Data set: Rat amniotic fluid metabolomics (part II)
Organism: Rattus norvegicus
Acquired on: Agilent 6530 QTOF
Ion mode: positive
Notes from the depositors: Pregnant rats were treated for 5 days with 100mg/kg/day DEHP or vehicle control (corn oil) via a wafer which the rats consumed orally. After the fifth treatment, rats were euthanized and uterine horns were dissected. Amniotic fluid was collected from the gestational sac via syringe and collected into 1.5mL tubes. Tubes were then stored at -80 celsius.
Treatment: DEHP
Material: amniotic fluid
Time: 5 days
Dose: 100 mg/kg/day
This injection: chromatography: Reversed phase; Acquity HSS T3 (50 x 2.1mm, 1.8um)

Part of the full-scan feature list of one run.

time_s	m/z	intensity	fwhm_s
1047	174.085	3.1e3	5
1047	209.154	2.8e3	4
1047	154.074	2.1e3	4
1047	136.043	1.9e3	10
1047	249.148	8.6e3	4
1047	209.152	2.9e3	6
1048	290.269	1.0e4	5
1048	274.274	2.6e3	6
1050	168.016	2.4e3	35
1051	170.990	1.8e3	16
1051	334.296	1.9e3	4
1053	123.004	5.3e3	567
1053	345.133	2.1e3	5
1054	256.123	2.7e3	5
1055	136.041	1.8e3	4
1056	209.153	2.0e3	5
1056	243.104	1.8e3	6
1056	249.180	3.1e3	5
1056	139.971	2.2e3	4
1057	296.220	3.7e3	7
1057	264.193	2.7e3	5
1059	143.995	7.5e3	230
1059	333.242	7.2e3	4
1059	373.235	4.1e3	6
1059	430.227	2.2e3	5
1059	140.994	3.4e3	10
1059	351.250	2.6e3	5
1061	295.191	8.8e3	5
1061	317.173	6.0e3	5
1061	279.100	3.0e3	4
1061	237.153	1.9e3	4
1062	273.182	8.9e3	5
1062	233.190	2.1e3	4
1062	187.587	2.0e3	5
1062	269.172	3.3e3	5
1062	156.990	2.4e3	28
1063	230.248	9.5e3	6
1063	140.992	4.0e3	16
1065	139.968	2.7e3	55
1067	144.984	3.2e3	93
1067	207.139	2.1e3	4
1068	207.137	2.5e3	6
1069	253.153	2.8e3	3
1070	173.977	2.0e3	10
1070	221.152	2.2e3	7
1071	140.989	3.3e3	8
1073	409.259	3.9e3	5
1073	479.338	3.2e3	5
1073	581.301	2.4e3	5
1074	519.331	1.0e4	5
1076	245.116	7.3e3	5
1076	129.027	3.6e3	9
1078	280.189	4.2e3	5
1079	301.133	5.3e3	6
1079	168.026	3.0e3	4
1080	111.117	2.4e3	5
1080	148.581	2.6e3	5
1080	129.127	2.6e3	5
1080	660.168	2.1e3	23
1080	136.044	1.8e3	4
1083	136.041	2.0e3	9
1083	168.019	2.5e3	8
1084	214.918	2.6e3	62
1084	291.194	2.3e3	8
1085	173.974	1.9e3	65
1086	225.146	2.2e3	7
1090	111.117	4.9e3	5
1090	301.132	3.5e3	5
1091	199.169	5.5e3	5
1091	301.134	3.8e3	5
1091	148.581	3.7e3	5
1092	149.060	7.1e3	4
1092	139.969	2.7e3	38
1092	315.129	2.1e3	3
1092	169.093	1.9e3	7
1092	197.552	2.0e3	6
1093	497.348	2.3e3	5
1094	519.332	4.4e3	4
1095	275.163	4.3e3	5
1095	140.993	4.1e3	32
1095	253.179	2.5e3	5
1097	646.189	2.0e3	7
1097	684.164	6.0e3	4
1097	348.080	3.2e3	6
1098	614.178	7.7e3	4
1102	633.255	6.9e3	5
1102	273.112	6.7e3	4
1103	197.086	3.7e3	6
1103	284.118	3.6e3	5
1103	269.132	3.3e3	10
1103	254.085	2.7e3	5
1103	297.115	2.5e3	5
1104	285.105	7.6e3	5
1104	243.092	4.2e3	4
1104	279.141	3.5e3	5
1104	140.069	2.5e3	32
1104	295.111	2.4e3	5
1104	461.194	1.8e3	4
1105	142.970	5.4e3	64
1105	239.158	2.4e3	5
